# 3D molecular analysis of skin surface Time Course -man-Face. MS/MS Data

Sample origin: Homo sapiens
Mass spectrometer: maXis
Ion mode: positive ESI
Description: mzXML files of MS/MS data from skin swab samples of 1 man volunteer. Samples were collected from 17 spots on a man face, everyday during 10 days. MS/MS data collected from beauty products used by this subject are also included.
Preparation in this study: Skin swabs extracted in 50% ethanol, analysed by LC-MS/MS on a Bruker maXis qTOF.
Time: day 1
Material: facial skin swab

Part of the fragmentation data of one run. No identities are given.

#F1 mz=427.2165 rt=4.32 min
	(425.2558; 100)
	(425.2917; 59)
	(339.3629; 51)
	(135.0043; 46)
	(99.0443; 44)
	(167.0824; 43)
	(226.9518; 40)
	(134.1040; 39)
	(249.1828; 38)
	(211.0913; 37)
	(225.1575; 36)
	(394.2836; 36)
	(247.1543; 35)
	(373.2510; 35)
	(213.0651; 34)
	(228.1418; 34)
	(375.1568; 34)
	(194.1202; 33)
	(254.0762; 33)
	(379.2231; 33)
	(412.2477; 33)
	(251.9267; 32)

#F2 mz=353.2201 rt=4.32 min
	(351.2054; 100)
	(351.1784; 80)
	(135.0020; 52)
	(233.7614; 52)
	(314.2151; 49)
	(230.9914; 48)
	(263.1464; 46)
	(145.0473; 43)
	(209.1152; 43)
	(233.1076; 43)
	(330.1323; 43)
	(278.0844; 42)
	(303.0861; 40)
	(227.8713; 39)
	(185.1369; 34)
	(264.9704; 34)
	(275.1648; 29)
	(332.2910; 26)
	(335.1560; 26)
	(248.0123; 25)
	(308.8721; 23)
	(242.1982; 21)

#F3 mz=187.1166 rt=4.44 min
	(187.1183; 100)
	(140.9703; 35)
	(141.0885; 30)
	(100.9289; 26)
	(134.0993; 25)
	(75.1063; 21)

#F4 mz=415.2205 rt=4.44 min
	(227.1258; 100)
	(209.0864; 65)
	(232.1059; 52)
	(153.0909; 45)
	(344.2272; 45)
	(351.1259; 45)
	(398.1461; 45)
	(389.8423; 44)
	(409.1621; 44)
	(413.1887; 44)
	(171.1015; 43)
	(345.2138; 43)
	(390.2550; 43)
	(411.0040; 43)
	(189.1172; 41)
	(285.1784; 40)
	(413.3111; 40)
	(97.1029; 39)
	(413.2544; 39)
	(413.2676; 38)
	(212.2003; 36)
	(318.3387; 36)

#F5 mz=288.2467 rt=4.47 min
	(252.2331; 100)
	(222.2236; 47)
	(270.2464; 37)
	(245.1246; 29)
	(242.8056; 26)
	(160.0574; 25)
	(181.1373; 23)
	(253.1866; 23)
	(277.1790; 23)
	(186.1891; 21)
	(264.1223; 21)
	(245.2368; 19)
	(270.1760; 19)
	(151.1432; 17)
	(253.2330; 17)
	(265.0287; 16)
	(266.1932; 16)
	(252.1605; 15)
	(262.8333; 15)
	(220.1978; 14)
	(258.1307; 9)
	(264.9315; 8)

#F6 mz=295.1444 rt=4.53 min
	(293.1641; 100)
	(262.2141; 56)
	(229.1590; 54)
	(257.2394; 52)
	(277.2122; 52)
	(281.0694; 51)
	(181.1449; 43)
	(235.1296; 40)
	(236.9428; 36)
	(275.1945; 34)
	(239.1230; 30)

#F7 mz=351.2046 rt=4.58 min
	(349.1939; 100)
	(317.0796; 60)
	(294.1412; 53)
	(238.2223; 49)
	(349.2864; 46)
	(236.7716; 43)
	(263.9964; 43)
	(304.9812; 36)
	(349.1587; 36)
	(268.0964; 33)
	(190.1314; 29)
	(309.1453; 27)
	(253.1003; 24)
	(330.0169; 19)
	(239.9672; 11)
	(349.2455; 11)
	(349.3199; 11)

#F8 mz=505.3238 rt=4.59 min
	(498.8940; 100)
	(276.2060; 80)
	(399.1400; 80)
	(271.1160; 74)
	(243.1502; 73)
	(255.1467; 73)
	(459.1884; 73)
	(455.1245; 69)
	(378.6849; 63)
	(460.8660; 63)
	(487.2623; 63)
	(503.1484; 63)
	(208.9082; 59)
	(218.1678; 57)
	(502.2426; 57)
	(280.1662; 56)
	(234.8644; 54)
	(407.2043; 53)
	(225.0950; 50)
	(390.2043; 49)
	(209.1470; 47)
	(409.8512; 47)

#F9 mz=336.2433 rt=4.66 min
	(177.1284; 100)
	(200.9509; 95)
	(136.0795; 93)
	(277.1460; 93)
	(276.2025; 91)
	(289.0939; 88)
	(113.1341; 84)
	(269.1107; 84)
	(297.0667; 81)
	(192.1289; 79)
	(329.8214; 79)
	(334.2386; 79)
	(334.2983; 79)
	(317.1006; 77)
	(158.9465; 72)
	(291.2332; 72)
	(226.1441; 58)
	(298.2719; 49)
	(300.8658; 28)

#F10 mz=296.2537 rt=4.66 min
	(278.2419; 100)
	(294.2400; 84)
	(209.1498; 74)
	(266.2615; 74)
	(126.1653; 72)
	(257.2427; 62)
	(238.1116; 61)
	(177.1417; 58)
	(294.1956; 56)
	(293.2985; 55)
	(173.2037; 51)
	(234.1415; 45)
	(233.2171; 30)
	(212.2032; 25)
	(277.2156; 25)
	(251.1219; 19)
	(279.2406; 19)
	(168.1879; 17)
	(257.1629; 16)

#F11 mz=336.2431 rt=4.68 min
	(241.0412; 100)
	(179.1340; 98)
	(334.3005; 72)
	(308.2255; 69)
	(222.8699; 68)
	(324.6623; 68)
	(149.1314; 63)
	(227.0580; 63)
	(173.1173; 55)
	(276.9142; 54)
	(196.1638; 51)
	(243.9173; 46)
	(275.0758; 46)
	(334.2168; 45)
	(273.1646; 37)
	(310.9183; 29)
	(321.1574; 22)

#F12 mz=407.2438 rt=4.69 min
	(405.2188; 100)
	(295.2070; 98)
	(309.2116; 83)
	(139.0534; 80)
	(227.0909; 77)
	(353.2102; 74)
	(361.1882; 70)
	(337.9201; 68)
	(402.9181; 65)
	(307.1711; 64)
	(267.2107; 62)
	(337.2545; 62)
	(404.2135; 59)
	(407.2472; 59)
	(348.9478; 56)
	(111.0732; 55)
	(110.0728; 48)
	(253.1604; 48)
	(333.0681; 41)
	(402.1913; 39)
	(405.2946; 33)
	(343.1795; 32)

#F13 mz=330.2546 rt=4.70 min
	(103.0574; 100)
	(271.1876; 93)
	(288.2464; 93)
	(262.9202; 91)
	(328.2218; 83)
	(213.0475; 76)
	(327.0366; 76)
	(215.9244; 74)
	(146.0412; 72)
	(294.2772; 70)
	(132.0993; 69)
	(309.8905; 59)
	(324.8376; 59)
	(314.2678; 54)
	(261.0936; 52)
	(269.2181; 48)
	(292.2255; 44)
	(327.2670; 41)
	(315.2742; 31)

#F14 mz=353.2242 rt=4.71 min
	(351.2117; 100)
	(331.1236; 38)
	(181.0595; 37)
	(337.2834; 36)
	(343.7249; 35)
	(313.9362; 34)
	(335.2141; 29)
	(232.1664; 28)
	(283.0513; 27)
	(336.7207; 27)
	(199.1463; 27)
	(253.0144; 27)
	(176.9826; 25)
	(217.9852; 23)
	(270.9058; 23)
	(337.1554; 23)
	(225.1842; 22)
	(253.1410; 22)
	(331.6634; 22)
	(351.1443; 22)
	(277.2219; 19)
	(218.1145; 16)

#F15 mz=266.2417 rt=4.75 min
	(266.2452; 100)
	(264.2269; 17)
	(155.1055; 16)
	(248.2314; 16)
	(183.2297; 16)
	(192.0789; 15)
	(106.1369; 15)
	(162.8262; 14)
	(206.0810; 13)
	(107.0719; 13)
	(189.0348; 13)
	(195.0305; 13)
	(170.1627; 12)
	(242.8735; 12)
	(157.0350; 11)
	(246.0194; 11)
	(230.1600; 8)
	(223.8659; 7)

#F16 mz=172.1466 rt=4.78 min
	(128.1088; 100)
	(142.1228; 33)
	(103.8815; 29)
	(143.1222; 29)
	(161.1219; 29)
	(156.1362; 25)
	(168.1415; 24)
	(100.0730; 23)
	(97.8851; 21)
	(130.0079; 20)
	(170.1527; 17)
	(103.8957; 17)
	(114.0957; 15)

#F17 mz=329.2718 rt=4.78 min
	(266.2490; 100)
	(313.1826; 95)
	(203.1519; 93)
	(283.2661; 82)
	(146.8169; 78)
	(200.1170; 78)
	(263.1014; 78)
	(284.2820; 77)
	(235.0932; 75)
	(130.1010; 73)
	(327.2174; 73)
	(240.2231; 72)
	(240.2324; 70)
	(226.2071; 63)
	(267.2726; 62)
	(278.2505; 52)
	(311.2343; 38)
	(314.2683; 38)
	(105.1430; 35)
	(304.3002; 28)
	(191.2224; 8)

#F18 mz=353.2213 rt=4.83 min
	(351.2906; 100)
	(171.0601; 51)
	(156.0816; 43)
	(351.2065; 42)
	(187.1302; 39)
	(288.9082; 38)
	(110.0709; 37)
	(335.1820; 35)
	(351.1153; 35)
	(331.3091; 33)
	(274.1724; 32)
	(225.0742; 31)
	(162.1848; 30)
	(317.2003; 30)
	(282.0951; 29)
	(245.0627; 28)
	(267.1751; 28)
	(350.3065; 24)
	(295.2312; 23)
	(302.2140; 23)
	(313.0983; 23)
	(335.2148; 23)

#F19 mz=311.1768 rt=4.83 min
	(156.0816; 100)
	(296.2546; 76)
	(140.1188; 71)
	(275.2246; 71)
	(94.0734; 66)
	(277.2140; 66)
	(309.1234; 65)
	(278.2541; 63)
	(178.9531; 60)
	(309.2074; 59)
	(124.9545; 54)
	(159.1073; 53)
	(181.1188; 51)
	(197.9968; 51)
	(255.2804; 49)
	(267.1426; 46)
	(276.2028; 40)
	(265.2138; 38)
	(309.1769; 38)
	(230.2060; 37)
	(294.3462; 35)
	(258.0800; 32)

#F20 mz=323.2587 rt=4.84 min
	(262.2149; 100)
	(264.2244; 20)
	(245.2404; 18)
	(263.2097; 17)
	(244.2752; 15)
	(265.2334; 14)
	(293.2478; 14)
	(238.2256; 13)
	(289.1824; 13)
	(305.2526; 13)
	(258.9505; 13)
	(135.0786; 12)
	(273.2176; 12)
	(320.2846; 12)
	(291.2065; 12)
	(308.2404; 12)
	(307.0530; 12)
	(122.0373; 11)
	(143.0768; 11)
	(119.0806; 11)
	(231.1431; 11)
	(253.1417; 10)

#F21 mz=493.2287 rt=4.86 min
	(241.0941; 100)
	(431.2448; 96)
	(452.1364; 96)
	(395.6885; 91)
	(263.0210; 78)
	(379.2316; 78)
	(415.2442; 78)
	(274.9970; 76)
	(476.2850; 76)
	(447.2828; 74)
	(250.1109; 72)
	(437.1712; 72)
	(256.1143; 69)
	(192.0988; 67)
	(223.1317; 67)
	(421.0640; 67)
	(481.9876; 65)
	(125.0569; 61)
	(143.1054; 61)
	(360.9127; 59)
	(434.8896; 57)
	(460.2898; 57)

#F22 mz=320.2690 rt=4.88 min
	(262.2149; 100)
	(227.1363; 29)
	(112.0846; 25)
	(318.1369; 22)
	(303.2807; 22)
	(263.2115; 19)
	(209.0437; 19)
	(318.2682; 19)
	(273.1782; 18)
	(293.2444; 18)
	(293.1456; 17)
	(231.0977; 16)
	(250.2369; 16)
	(318.3086; 15)
	(247.0640; 14)
	(302.2741; 14)
	(178.9957; 13)
	(293.7559; 9)
	(265.0066; 6)

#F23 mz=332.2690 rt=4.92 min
	(314.2687; 100)
	(275.1253; 67)
	(260.1654; 53)
	(225.2203; 52)
	(291.1789; 52)
	(195.1338; 51)
	(298.2617; 49)
	(330.2740; 49)
	(233.1412; 48)
	(260.2425; 47)
	(125.0990; 46)
	(315.1262; 46)
	(279.1942; 43)
	(311.1992; 43)
	(311.9053; 42)
	(242.8806; 41)
	(171.1042; 39)
	(242.2571; 39)
	(266.9180; 39)
	(298.1311; 39)
	(199.1016; 38)
	(264.9544; 38)

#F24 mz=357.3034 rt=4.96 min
	(254.2480; 100)
	(355.3018; 68)
	(255.2485; 64)
	(221.9378; 63)
	(295.2555; 62)
	(296.9329; 62)
	(206.8735; 59)
	(220.9338; 56)
	(233.9014; 56)
	(311.2482; 56)
	(110.1438; 54)
	(253.9050; 53)
	(201.0073; 50)
	(299.8689; 50)
	(294.3155; 49)
	(279.2007; 46)
	(211.0798; 45)
	(158.9314; 44)
	(132.0080; 42)
	(152.0422; 42)
	(155.1405; 38)
	(292.0659; 33)

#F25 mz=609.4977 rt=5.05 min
	(294.2406; 100)
	(295.2467; 29)
	(280.2625; 19)
	(338.2542; 19)
	(316.2805; 14)
	(502.2203; 13)
	(279.2475; 12)
	(297.2281; 12)
	(227.0641; 12)
	(317.2994; 11)
	(194.1315; 11)
	(367.2466; 11)
	(173.0912; 10)
	(226.9081; 10)
	(280.9396; 10)
	(297.1766; 10)
	(303.0656; 10)
	(294.1071; 10)
	(295.1661; 10)
	(296.2419; 9)
	(161.1346; 9)
	(245.0626; 9)

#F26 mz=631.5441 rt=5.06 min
	(316.2851; 100)
	(317.2865; 76)
	(280.2592; 69)
	(298.2786; 29)
	(136.1119; 27)
	(250.2587; 27)
	(165.0996; 26)
	(133.1009; 26)
	(142.0902; 25)
	(260.2294; 25)
	(196.0856; 25)
	(281.2636; 25)
	(299.2693; 24)
	(251.2542; 24)
	(292.9507; 24)
	(386.2157; 23)
	(263.2593; 23)
	(201.0665; 22)
	(404.1772; 21)
	(379.1726; 21)
	(321.2076; 20)
	(597.3189; 20)

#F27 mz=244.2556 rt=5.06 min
	(130.0056; 100)
	(242.1764; 95)
	(164.1905; 82)
	(118.0921; 67)
	(206.0269; 64)
	(197.1936; 28)

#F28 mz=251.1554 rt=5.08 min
	(191.1069; 100)
	(217.1577; 92)
	(106.0756; 77)
	(236.2298; 73)
	(178.1312; 71)
	(219.9647; 69)
	(190.1149; 65)
	(207.0741; 65)
	(249.1893; 65)
	(138.0672; 63)
	(171.0652; 61)
	(179.1367; 45)
	(202.9364; 45)
	(237.2005; 26)
	(185.9856; 18)

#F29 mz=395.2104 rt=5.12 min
	(393.2499; 100)
	(352.1944; 79)
	(377.2462; 77)
	(380.2248; 76)
	(171.0682; 75)
	(282.1356; 63)
	(155.1062; 60)
	(249.2275; 60)
	(357.2058; 60)
	(334.1740; 57)
	(372.2377; 56)
	(309.2194; 55)
	(268.1882; 48)
	(335.2189; 47)
	(294.2407; 44)
	(309.8952; 44)
	(374.2217; 40)
	(393.1473; 36)
	(189.1342; 35)
	(263.8191; 33)
	(133.1013; 29)

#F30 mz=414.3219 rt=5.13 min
	(129.0976; 100)
	(394.2373; 89)
	(395.9543; 84)
	(187.1033; 76)
	(205.1516; 76)
	(179.1744; 75)
	(130.0843; 71)
	(356.2699; 67)
	(411.2473; 67)
	(399.2442; 65)
	(249.0202; 64)
	(224.2274; 62)
	(372.2992; 62)
	(130.9563; 58)
	(351.1531; 58)
	(368.6982; 58)
	(397.3376; 58)
	(372.1648; 55)
	(370.1978; 53)
	(147.1116; 51)
	(175.1136; 51)
	(375.7480; 49)

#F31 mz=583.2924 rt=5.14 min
	(572.9521; 100)
	(393.2777; 98)
	(323.8460; 96)
	(580.8204; 96)
	(109.1022; 91)
	(539.5025; 89)
	(413.7292; 85)
	(140.1661; 83)
	(482.8751; 83)
	(566.3162; 83)
	(473.2153; 79)
	(445.8617; 75)
	(578.3719; 75)
	(309.2089; 72)
	(157.1329; 68)
	(277.1401; 68)
	(366.1650; 68)
	(502.1499; 68)
	(581.3339; 66)
	(270.9724; 60)
	(266.7723; 57)
	(347.2072; 57)

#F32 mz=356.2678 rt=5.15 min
	(322.2744; 100)
	(354.2325; 61)
	(297.1631; 57)
	(340.2183; 57)
	(177.0890; 54)
	(313.3062; 53)
	(245.2248; 51)
	(294.9441; 51)
	(216.9263; 49)
	(298.1830; 49)
	(324.7451; 49)
	(100.0711; 48)
	(237.2129; 46)
	(341.2139; 44)
	(197.0794; 43)
	(236.8851; 43)
	(243.1411; 43)
	(268.8238; 43)
	(255.2455; 42)
	(327.8838; 41)
	(183.1409; 39)
	(281.0632; 35)

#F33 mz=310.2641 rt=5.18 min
	(308.1220; 100)
	(105.0695; 93)
	(240.1212; 87)
	(308.1485; 82)
	(275.2111; 71)
	(223.1373; 67)
	(264.1902; 67)
	(271.8995; 65)
	(207.1799; 64)
	(147.1184; 62)
	(153.9850; 24)
	(153.1784; 15)

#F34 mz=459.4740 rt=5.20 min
	(230.2498; 100)
	(231.2563; 96)
	(264.2294; 54)
	(457.2563; 49)
	(261.1166; 39)
	(376.2644; 37)
	(313.9722; 36)
	(311.1959; 35)
	(195.1033; 33)
	(227.1241; 33)
	(457.3224; 33)
	(229.2672; 32)
	(244.2688; 32)
	(326.2711; 31)
	(440.3768; 31)
	(271.1652; 30)
	(267.1523; 27)
	(347.1361; 26)
	(393.1941; 26)
	(429.2547; 24)
	(371.2125; 23)
	(394.1734; 23)

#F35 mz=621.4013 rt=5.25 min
	(352.2858; 100)
	(217.1316; 61)
	(491.2823; 58)
	(310.0247; 55)
	(600.3889; 54)
	(400.1710; 53)
	(560.3920; 52)
	(248.9855; 49)
	(390.2009; 49)
	(521.2557; 49)
	(442.4220; 47)
	(544.7152; 47)
	(292.2808; 46)
	(354.8885; 45)
	(502.4618; 45)
	(246.1452; 44)
	(279.1182; 44)
	(291.1319; 44)
	(233.1294; 43)
	(226.9560; 42)
	(333.8791; 41)
	(324.9319; 40)

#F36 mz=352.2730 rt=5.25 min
	(293.1082; 100)
	(189.7860; 98)
	(231.8548; 98)
	(255.2361; 96)
	(167.0648; 91)
	(350.2174; 91)
	(240.8810; 84)
	(287.1520; 78)
	(335.2953; 78)
	(275.2281; 76)
	(349.2571; 76)
	(349.3091; 69)
	(315.1585; 62)
	(309.2087; 56)
	(189.8464; 38)
	(195.9635; 29)
	(163.9921; 22)
	(349.3798; 16)

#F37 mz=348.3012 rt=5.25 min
	(330.3033; 100)
	(331.3202; 68)
	(313.2324; 62)
	(282.2692; 54)
	(264.2038; 53)
	(238.1551; 45)
	(328.2372; 42)
	(121.0981; 41)
	(191.1402; 39)
	(239.1697; 35)
	(291.1115; 34)
	(329.3235; 33)
	(313.1936; 29)
	(224.7669; 26)
	(345.2664; 22)
	(346.1841; 21)
	(247.2393; 11)
	(288.7697; 5)

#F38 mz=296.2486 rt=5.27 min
	(280.2673; 100)
	(294.2793; 93)
	(227.0973; 51)
	(281.2739; 51)
	(245.1438; 44)
	(173.1647; 41)
	(214.9201; 41)
	(269.1111; 41)
	(123.0375; 40)
	(236.9066; 40)
	(262.2566; 40)
	(237.1394; 36)
	(266.0898; 36)
	(257.2367; 34)
	(163.0681; 31)
	(142.9506; 30)
	(254.3115; 30)
	(145.1243; 26)
	(282.2056; 24)
	(289.8698; 20)
	(284.1212; 9)
	(292.1922; 6)

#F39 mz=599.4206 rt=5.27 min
	(597.3634; 100)
	(583.3081; 88)
	(175.1337; 80)
	(596.3481; 74)
	(413.2284; 65)
	(413.2536; 55)
	(235.1972; 52)
	(125.0992; 50)
	(352.2837; 49)
	(407.3028; 48)
	(327.9055; 46)
	(233.1642; 45)
	(270.9786; 45)
	(331.1498; 45)
	(360.6821; 43)
	(487.1090; 41)
	(584.3217; 41)
	(97.1030; 39)
	(288.3335; 39)
	(408.3058; 39)
	(415.2198; 39)
	(596.2749; 39)

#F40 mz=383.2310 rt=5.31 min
	(381.2617; 100)
	(116.0660; 39)
	(101.0592; 36)
	(368.1364; 34)
	(331.1211; 29)
	(195.1008; 27)
	(369.7611; 27)
	(145.0692; 27)
	(341.9315; 27)
	(336.2158; 26)
	(280.1366; 25)
	(284.7558; 24)
	(216.1704; 24)
	(347.2552; 24)
	(337.2114; 22)
	(365.4454; 22)
	(378.4377; 22)
	(183.0338; 21)
	(245.1502; 20)
	(380.2635; 19)
	(275.1226; 19)
	(329.2405; 19)

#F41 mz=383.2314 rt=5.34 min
	(381.2617; 100)
	(159.0801; 47)
	(284.8368; 46)
	(182.9641; 44)
	(349.7711; 44)
	(380.2807; 38)
	(109.0670; 37)
	(194.0933; 36)
	(256.1499; 34)
	(124.1441; 32)
	(341.8473; 32)
	(110.0732; 31)
	(334.8965; 31)
	(334.1416; 29)
	(336.2149; 28)
	(280.2670; 27)
	(350.3185; 27)
	(365.1949; 11)
	(368.4502; 11)

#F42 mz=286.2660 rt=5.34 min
	(268.2633; 100)
	(269.2679; 49)
	(159.0048; 29)
	(251.0566; 25)
	(184.0371; 22)
	(191.1790; 22)
	(205.1261; 21)
	(183.1768; 19)
	(108.0571; 19)
	(245.9583; 19)
	(284.1520; 18)
	(227.1697; 17)
	(102.0541; 17)
	(267.2344; 17)
	(274.0709; 17)
	(117.0544; 16)
	(270.2720; 16)
	(125.1306; 14)
	(203.1895; 14)
	(268.2048; 14)
	(209.1506; 12)
	(284.3466; 9)

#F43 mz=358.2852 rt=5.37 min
	(299.2271; 100)
	(249.1367; 99)
	(328.1399; 68)
	(211.8211; 67)
	(115.0860; 59)
	(269.2680; 56)
	(288.9795; 54)
	(305.1623; 53)
	(152.1067; 51)
	(297.2045; 49)
	(241.2117; 47)
	(291.9951; 47)
	(220.9313; 46)
	(268.2635; 46)
	(343.0806; 44)
	(275.2018; 42)
	(339.3051; 42)
	(287.8506; 41)
	(245.0660; 40)
	(319.1602; 39)
	(257.8341; 38)
	(294.2781; 38)

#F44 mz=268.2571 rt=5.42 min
	(266.1772; 100)
	(252.2683; 96)
	(251.2420; 94)
	(251.1726; 90)
	(250.2543; 86)
	(136.0773; 85)
	(253.0687; 77)
	(149.0634; 75)
	(120.1122; 63)
	(216.8763; 62)
	(208.1438; 60)
	(238.2561; 42)

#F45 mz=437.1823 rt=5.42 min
	(437.1872; 100)
	(296.1174; 27)
	(317.1576; 27)
	(421.2679; 26)
	(434.2752; 26)
	(357.2472; 24)
	(131.0061; 23)
	(361.1393; 23)
	(373.1361; 23)
	(435.2835; 23)
	(122.0460; 22)
	(179.9982; 22)
	(435.3210; 22)
	(435.2379; 20)
	(170.1346; 19)
	(324.1248; 19)
	(209.9653; 17)
	(360.1188; 16)
	(435.3750; 16)
	(327.1668; 15)
	(157.0877; 11)
	(275.1981; 11)

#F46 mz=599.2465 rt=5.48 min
	(311.1248; 100)
	(142.9407; 53)
	(313.1244; 41)
	(462.4615; 39)
	(528.0480; 38)
	(597.3732; 36)
	(596.3917; 33)
	(516.5858; 32)
	(103.0173; 31)
	(239.1573; 31)
	(427.2411; 30)
	(532.8013; 30)
	(326.2929; 29)
	(221.1502; 28)
	(270.2780; 27)
	(312.1301; 27)
	(365.0952; 27)
	(549.2161; 27)
	(166.9181; 25)
	(375.2308; 25)
	(494.0077; 24)
	(290.1614; 23)

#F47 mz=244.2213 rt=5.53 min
	(242.2854; 100)
	(227.1970; 41)
	(227.2266; 39)
	(80.1133; 28)
	(111.9286; 28)
	(111.1152; 27)
	(242.2511; 25)
	(80.9402; 24)
	(197.1938; 24)
	(201.1740; 24)
	(135.0526; 23)
	(165.1689; 23)
	(228.2052; 22)
	(226.2162; 22)
	(133.1034; 21)
	(188.9067; 20)
	(191.1757; 19)
	(235.2154; 19)
	(157.0329; 18)
	(189.1613; 18)
	(196.1834; 18)
	(179.1820; 17)

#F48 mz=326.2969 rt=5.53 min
	(268.2673; 100)
	(308.2876; 67)
	(326.3005; 55)
	(315.2430; 33)
	(107.0722; 29)
	(159.1524; 27)
	(269.2775; 27)
	(290.2914; 26)
	(310.3047; 26)
	(309.3011; 25)
	(120.0751; 24)
	(291.1825; 23)
	(247.1952; 22)
	(284.0439; 22)
	(324.1642; 22)
	(267.2173; 21)
	(306.2755; 20)
	(308.3515; 20)
	(324.1893; 16)
	(276.2788; 16)
	(309.0229; 14)
	(308.1942; 9)

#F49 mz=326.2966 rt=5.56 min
	(263.2366; 100)
	(281.2765; 50)
	(285.2784; 39)
	(135.0530; 38)
	(149.1411; 37)
	(152.1089; 36)
	(268.2641; 36)
	(326.2918; 31)
	(262.2530; 29)
	(165.1586; 28)
	(290.2491; 28)
	(308.2534; 28)
	(311.1185; 26)
	(308.2989; 23)
	(135.1131; 21)
	(266.1804; 20)
	(273.1351; 20)
	(309.2677; 20)
	(311.9510; 16)
	(268.3180; 10)
	(306.2684; 9)
	(287.9919; 8)

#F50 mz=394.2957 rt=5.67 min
	(110.0702; 100)
	(223.0753; 34)
	(110.0855; 29)
	(222.0954; 27)
	(311.1149; 27)
	(185.0994; 26)
	(275.7038; 25)
	(327.1024; 25)
	(334.1446; 24)
	(392.3020; 24)
	(287.2430; 22)
	(327.1852; 22)
	(183.9720; 22)
	(156.0768; 21)
	(331.2549; 21)
	(342.1559; 21)
	(95.0605; 21)
	(351.1155; 21)
	(345.9767; 20)
	(182.9314; 16)
	(325.3553; 16)
	(135.9498; 15)

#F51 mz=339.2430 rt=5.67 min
	(337.1066; 100)
	(339.2476; 59)
	(337.1657; 21)
	(149.0563; 17)
	(129.0658; 16)
	(151.1582; 16)
	(259.1716; 16)
	(163.0021; 14)
	(280.2298; 13)
	(299.1737; 12)
	(300.1970; 11)
	(323.1262; 11)
	(136.9168; 11)
	(179.8542; 10)
	(337.2259; 9)
	(223.1347; 8)
	(294.8348; 8)
	(273.1848; 8)
	(232.9106; 6)
	(307.7126; 6)
	(78.1025; 5)

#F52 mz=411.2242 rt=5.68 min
	(373.0957; 100)
	(409.2318; 74)
	(373.1403; 72)
	(123.0397; 71)
	(409.3494; 71)
	(241.1158; 69)
	(396.2827; 69)
	(408.3114; 69)
	(137.1335; 64)
	(282.2792; 59)
	(395.4036; 59)
	(323.0797; 51)
	(391.1095; 49)
	(295.1767; 48)
	(326.1635; 48)
	(368.1477; 46)
	(372.1913; 46)
	(409.1912; 28)

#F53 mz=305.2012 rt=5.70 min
	(303.1779; 100)
	(244.1506; 91)
	(187.0784; 88)
	(207.1346; 82)
	(223.7623; 82)
	(153.0924; 81)
	(241.2794; 79)
	(256.2638; 77)
	(303.3159; 77)
	(147.0751; 67)
	(303.2091; 67)
	(116.0658; 63)
	(263.1531; 54)
	(287.2933; 51)
	(232.0395; 47)
	(267.2987; 26)
	(265.1749; 18)
	(227.0911; 12)

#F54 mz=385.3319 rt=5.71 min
	(369.2747; 100)
	(327.6566; 62)
	(136.9234; 59)
	(167.0723; 59)
	(383.1131; 59)
	(382.1515; 57)
	(322.3107; 56)
	(341.1299; 56)
	(370.2621; 54)
	(383.3196; 52)
	(346.9878; 51)
	(368.3230; 51)
	(167.1134; 49)
	(349.1600; 48)
	(349.3199; 48)
	(359.1451; 48)
	(383.2495; 47)
	(268.1682; 46)
	(365.2242; 44)
	(367.2810; 44)
	(172.9368; 43)
	(345.1403; 43)

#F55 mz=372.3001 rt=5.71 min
	(268.2647; 100)
	(311.1289; 71)
	(313.2405; 71)
	(314.2374; 33)
	(189.1146; 30)
	(306.2126; 27)
	(275.9546; 26)
	(342.0081; 26)
	(313.1425; 25)
	(139.9232; 25)
	(330.1722; 25)
	(339.0222; 24)
	(342.1075; 24)
	(269.7642; 24)
	(144.1069; 23)
	(218.7531; 23)
	(306.0421; 23)
	(354.9217; 22)
	(123.1124; 22)
	(82.9381; 21)
	(267.2628; 21)
	(342.9878; 21)

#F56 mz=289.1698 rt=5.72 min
	(229.1290; 100)
	(147.0027; 82)
	(242.8678; 80)
	(269.2153; 75)
	(246.1573; 66)
	(248.0281; 62)
	(202.1009; 61)
	(270.2776; 55)
	(193.8542; 22)
	(174.0377; 13)

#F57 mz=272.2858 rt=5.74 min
	(183.1736; 100)
	(257.2109; 100)
	(270.3094; 94)
	(229.1140; 90)
	(119.0827; 83)
	(121.0980; 77)
	(128.9526; 75)
	(254.2669; 75)
	(229.2164; 73)
	(252.2114; 73)
	(132.9450; 71)
	(270.2090; 71)
	(211.9135; 69)
	(139.9562; 67)
	(232.9984; 54)
	(155.1604; 12)

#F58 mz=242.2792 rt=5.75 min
	(220.0533; 100)
	(133.1011; 92)
	(165.1689; 88)
	(223.1345; 88)
	(179.1740; 84)
	(240.2664; 84)
	(197.1966; 82)
	(126.9109; 73)
	(183.1762; 65)
	(228.1931; 55)
	(127.8566; 47)
	(229.2496; 39)
	(229.7380; 25)

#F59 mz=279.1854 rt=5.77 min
	(127.1104; 100)
	(277.1772; 97)
	(264.3132; 94)
	(239.2000; 61)
	(107.0865; 59)
	(229.1891; 53)
	(277.0764; 49)
	(138.1021; 42)
	(276.9372; 35)
	(277.1327; 34)
	(113.0621; 31)
	(173.1382; 28)

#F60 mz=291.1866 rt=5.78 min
	(289.1785; 100)
	(140.0926; 53)
	(235.0076; 46)
	(109.1040; 45)
	(241.1617; 42)
	(275.2143; 41)
	(161.0990; 35)
	(220.9072; 31)
	(279.1042; 29)
	(252.0184; 27)
